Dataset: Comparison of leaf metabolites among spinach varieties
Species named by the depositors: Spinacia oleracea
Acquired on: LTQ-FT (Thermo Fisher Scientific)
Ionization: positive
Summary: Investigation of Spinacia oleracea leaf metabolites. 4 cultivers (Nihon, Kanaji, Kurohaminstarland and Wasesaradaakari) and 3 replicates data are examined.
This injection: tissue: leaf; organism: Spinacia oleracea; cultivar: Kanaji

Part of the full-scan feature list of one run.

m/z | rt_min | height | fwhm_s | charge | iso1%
249.206 | 36.04 | 2.0e4 | 10 | - | -
609.263 | 36.04 | 1.5e4 | 49 | 1 | 39
843.453 | 36.04 | 1.2e4 | 31 | - | -
932.630 | 36.07 | 1.4e4 | 47 | - | -
553.259 | 36.07 | 1.0e4 | 23 | - | -
758.598 | 36.07 | 9.9e3 | 111 | - | -
609.299 | 36.07 | 9.3e3 | 16 | - | -
761.578 | 36.07 | 8.9e3 | 67 | - | -
1140.652 | 36.07 | 8.8e3 | 30 | - | -
1133.742 | 36.07 | 8.2e3 | 34 | - | -
541.281 | 36.11 | 2.2e4 | 80 | - | -
379.286 | 36.11 | 1.4e4 | 30 | - | -
915.605 | 36.11 | 7.7e3 | 23 | - | -
280.248 | 36.14 | 2.1e4 | 10 | - | -
726.358 | 36.14 | 1.3e4 | 53 | - | -
738.496 | 36.14 | 7.8e3 | 26 | - | -
1103.701 | 36.14 | 6.3e3 | 25 | - | -
812.417 | 36.17 | 8.9e3 | 30 | - | -
294.264 | 36.20 | 1.3e4 | 15 | - | -
810.433 | 36.20 | 9.7e3 | 24 | 2 | 97
376.043 | 36.24 | 1.1e4 | 9 | - | -
418.222 | 36.27 | 2.9e4 | 13 | - | -
280.248 | 36.30 | 2.8e4 | 17 | - | -
995.453 | 36.30 | 1.6e4 | 12 | 1 | 70
621.353 | 36.30 | 1.4e4 | 13 | - | -
415.197 | 36.30 | 1.3e4 | 9 | - | -
762.210 | 36.33 | 3.4e4 | 13 | - | -
790.379 | 36.33 | 1.6e4 | 8 | - | -
541.615 | 36.33 | 7.3e3 | 17 | - | -
236.184 | 36.36 | 3.4e4 | 34 | - | -
758.585 | 36.36 | 2.5e4 | 111 | 1 | 41
764.207 | 36.36 | 2.5e4 | 13 | 1 | 47
381.035 | 36.36 | 1.3e4 | 32 | - | -
432.238 | 36.36 | 1.2e4 | 11 | - | -
359.076 | 36.36 | 6.6e3 | 21 | - | -
934.504 | 36.46 | 2.1e4 | 13 | - | -
126.541 | 36.49 | 1.6e4 | 9 | - | -
609.264 | 36.49 | 1.5e4 | 27 | - | -
1232.618 | 36.49 | 1.3e4 | 11 | - | -
254.084 | 36.52 | 2.0e4 | 7 | - | -
1123.676 | 36.55 | 4.5e4 | 27 | 1 | 61
253.091 | 36.58 | 3.2e4 | 8 | - | -
126.544 | 36.61 | 3.9e4 | 8 | - | -
861.358 | 36.61 | 3.9e4 | 10 | 1 | 45
294.112 | 36.61 | 3.5e4 | 10 | - | -
506.156 | 36.61 | 2.2e4 | 8 | - | -
376.034 | 36.63 | 3.1e4 | 15 | - | -
1495.700 | 36.63 | 2.5e4 | 18 | - | -
253.126 | 36.63 | 7.6e3 | 20 | - | -
126.544 | 36.66 | 2.6e4 | 8 | - | -
142.097 | 36.69 | 2.5e4 | 17 | - | -
236.182 | 36.77 | 5.4e3 | 22 | - | -
236.184 | 36.83 | 3.6e4 | 17 | - | -
609.264 | 36.83 | 1.4e4 | 22 | - | -
236.178 | 36.83 | 4.8e3 | 10 | - | -
378.042 | 36.88 | 7.3e3 | 30 | - | -
249.206 | 36.94 | 1.8e4 | 11 | - | -
509.287 | 36.94 | 8.3e3 | 30 | - | -
376.042 | 36.97 | 1.6e4 | 15 | - | -
188.019 | 36.97 | 7.2e3 | 9 | - | -
266.232 | 37.00 | 4.3e4 | 19 | - | -
379.288 | 37.00 | 1.3e4 | 27 | - | -
811.918 | 37.03 | 2.5e4 | 114 | - | -
304.641 | 37.03 | 1.0e4 | 20 | - | -
609.299 | 37.03 | 8.3e3 | 90 | - | -
379.029 | 37.03 | 3.6e3 | 8 | - | -
236.184 | 37.08 | 3.3e4 | 15 | - | -
249.206 | 37.11 | 1.6e4 | 23 | - | -
470.357 | 37.14 | 1.6e4 | 42 | - | -
753.550 | 37.14 | 8.4e3 | 37 | - | -
188.019 | 37.14 | 7.7e3 | 16 | - | -
810.900 | 37.16 | 1.7e4 | 27 | - | -
551.351 | 37.16 | 8.0e3 | 27 | - | -
266.232 | 37.19 | 3.0e4 | 10 | - | -
377.041 | 37.24 | 4.0e4 | 32 | - | -
807.380 | 37.24 | 1.0e4 | 10 | - | -
824.407 | 37.24 | 8.4e3 | 14 | - | -
736.463 | 37.24 | 8.1e3 | 29 | - | -
810.933 | 37.24 | 7.8e3 | 15 | - | -
142.097 | 37.27 | 1.5e4 | 10 | - | -
254.089 | 37.27 | 1.3e4 | 25 | - | -
811.382 | 37.27 | 8.9e3 | 17 | - | -
359.076 | 37.27 | 6.6e3 | 22 | - | -
236.184 | 37.30 | 3.2e4 | 10 | - | -
541.281 | 37.30 | 2.1e4 | 56 | - | -
224.185 | 37.30 | 8.1e3 | 12 | - | -
609.264 | 37.33 | 1.5e4 | 34 | - | -
553.261 | 37.33 | 1.1e4 | 16 | - | -
733.556 | 37.33 | 4.2e3 | 7 | - | -
235.165 | 37.36 | 8.8e3 | 32 | - | -
610.210 | 37.36 | 7.9e3 | 29 | - | -
188.019 | 37.39 | 8.2e3 | 29 | - | -
810.447 | 37.39 | 6.8e3 | 12 | 2 | 65
143.118 | 37.42 | 5.5e3 | 17 | - | -
266.232 | 37.45 | 4.2e4 | 12 | - | -
476.277 | 37.45 | 3.8e4 | 10 | 1 | 39
810.399 | 37.45 | 2.1e4 | 36 | - | -
378.029 | 37.45 | 2.0e4 | 13 | - | -
469.353 | 37.48 | 4.3e4 | 72 | - | -
236.184 | 37.48 | 4.0e4 | 19 | - | -
607.264 | 37.48 | 1.6e4 | 46 | - | -
376.042 | 37.50 | 2.1e4 | 12 | - | -
398.761 | 37.50 | 9.4e3 | 23 | - | -
379.038 | 37.59 | 3.0e4 | 34 | - | -
394.322 | 37.59 | 9.8e3 | 8 | - | -
591.497 | 37.59 | 5.6e3 | 15 | - | -
266.232 | 37.61 | 4.6e4 | 11 | - | -
843.453 | 37.61 | 1.4e4 | 39 | - | -
249.206 | 37.61 | 1.3e4 | 13 | - | -
812.556 | 37.61 | 9.0e3 | 43 | - | -
714.550 | 37.61 | 6.9e3 | 27 | - | -
612.207 | 37.67 | 1.6e4 | 91 | - | -
235.165 | 37.67 | 1.0e4 | 37 | - | -
610.266 | 37.67 | 4.7e3 | 22 | - | -
609.405 | 37.67 | 3.9e3 | 8 | - | -
143.118 | 37.69 | 8.2e3 | 24 | - | -
142.097 | 37.72 | 3.1e4 | 18 | - | -
378.030 | 37.72 | 2.3e4 | 15 | - | -
394.330 | 37.72 | 2.1e4 | 13 | - | -
811.906 | 37.72 | 1.1e4 | 11 | - | -
421.764 | 37.72 | 1.0e4 | 11 | - | -
736.462 | 37.72 | 9.7e3 | 20 | - | -
1118.665 | 37.72 | 8.1e3 | 15 | - | -
236.184 | 37.75 | 3.5e4 | 23 | - | -
249.206 | 37.75 | 1.7e4 | 15 | - | -
812.418 | 37.75 | 1.1e4 | 15 | - | -
810.950 | 37.81 | 4.2e3 | 10 | - | -
376.034 | 37.83 | 3.7e4 | 20 | - | -
759.589 | 37.83 | 1.3e4 | 35 | - | -
224.185 | 37.83 | 8.8e3 | 39 | - | -
610.210 | 37.86 | 1.1e4 | 17 | - | -
304.645 | 37.89 | 4.2e3 | 16 | - | -
253.086 | 37.92 | 3.4e4 | 12 | - | -
810.432 | 37.92 | 1.2e4 | 27 | - | -
379.038 | 37.95 | 2.8e4 | 24 | - | -
236.184 | 38.01 | 3.5e4 | 12 | - | -
359.076 | 38.01 | 1.0e4 | 19 | - | -
142.097 | 38.04 | 2.2e4 | 26 | - | -
376.042 | 38.04 | 2.0e4 | 22 | - | -
249.206 | 38.04 | 1.7e4 | 21 | - | -
736.465 | 38.04 | 5.8e3 | 10 | - | -
810.399 | 38.07 | 1.8e4 | 31 | - | -
540.933 | 38.07 | 5.1e3 | 14 | - | -
379.279 | 38.09 | 7.8e3 | 51 | 2 | 73
541.281 | 38.12 | 2.0e4 | 43 | - | -
679.389 | 38.12 | 1.9e4 | 7 | - | -
696.416 | 38.12 | 1.7e4 | 7 | - | -
609.263 | 38.12 | 1.5e4 | 43 | - | -
143.118 | 38.12 | 7.9e3 | 12 | - | -
621.250 | 38.12 | 7.6e3 | 16 | - | -
599.395 | 38.12 | 4.3e3 | 11 | - | -
599.409 | 38.15 | 4.4e4 | 23 | 1 | 41
254.089 | 38.15 | 4.5e3 | 9 | - | -
760.592 | 38.18 | 5.2e3 | 18 | - | -
236.184 | 38.21 | 3.7e4 | 10 | - | -
551.350 | 38.21 | 6.8e3 | 14 | - | -
253.086 | 38.24 | 3.4e4 | 33 | - | -
1132.736 | 38.24 | 1.5e4 | 80 | - | -
142.097 | 38.27 | 2.3e4 | 28 | - | -
394.318 | 38.27 | 1.1e4 | 21 | - | -
1495.695 | 38.30 | 1.2e4 | 39 | - | -
379.293 | 38.30 | 6.2e3 | 21 | - | -
253.086 | 38.33 | 2.8e4 | 12 | - | -
623.277 | 38.33 | 1.2e4 | 26 | - | -
518.331 | 38.33 | 9.8e3 | 10 | - | -
470.357 | 38.36 | 2.3e4 | 112 | - | -
1120.727 | 38.36 | 1.5e4 | 55 | - | -
421.764 | 38.36 | 1.1e4 | 28 | - | -
377.041 | 38.38 | 4.0e4 | 66 | - | -
236.184 | 38.38 | 3.5e4 | 23 | - | -
609.264 | 38.38 | 1.6e4 | 26 | - | -
394.312 | 38.38 | 9.4e3 | 18 | - | -
379.293 | 38.38 | 8.7e3 | 10 | - | -
540.620 | 38.38 | 7.8e3 | 12 | - | -
188.019 | 38.38 | 7.7e3 | 9 | - | -
760.559 | 38.38 | 6.1e3 | 14 | - | -
377.032 | 38.41 | 4.0e3 | 18 | - | -
266.232 | 38.47 | 4.0e4 | 54 | - | -
615.404 | 38.47 | 2.3e4 | 21 | - | -
1242.537 | 38.47 | 1.0e4 | 44 | - | -
379.288 | 38.50 | 1.6e4 | 7 | - | -
616.407 | 38.50 | 1.6e4 | 9 | - | -
738.497 | 38.50 | 1.5e4 | 56 | - | -
621.252 | 38.50 | 5.7e3 | 57 | - | -
811.436 | 38.50 | 4.5e3 | 19 | - | -
379.279 | 38.53 | 8.1e3 | 39 | - | -
609.299 | 38.56 | 8.4e3 | 32 | - | -
142.097 | 38.59 | 2.1e4 | 43 | - | -
143.118 | 38.59 | 8.7e3 | 38 | - | -
421.764 | 38.59 | 7.2e3 | 16 | - | -
740.522 | 38.62 | 4.1e4 | 334 | - | -
1241.532 | 38.62 | 1.3e4 | 82 | - | -
380.023 | 38.62 | 6.8e3 | 36 | - | -
553.596 | 38.62 | 5.6e3 | 9 | - | -
236.184 | 38.65 | 3.5e4 | 10 | - | -
379.286 | 38.65 | 2.0e4 | 100 | - | -
376.042 | 38.65 | 1.9e4 | 21 | - | -
810.378 | 38.65 | 1.8e4 | 255 | - | -
188.019 | 38.65 | 6.5e3 | 18 | - | -
621.280 | 38.65 | 6.4e3 | 14 | - | -
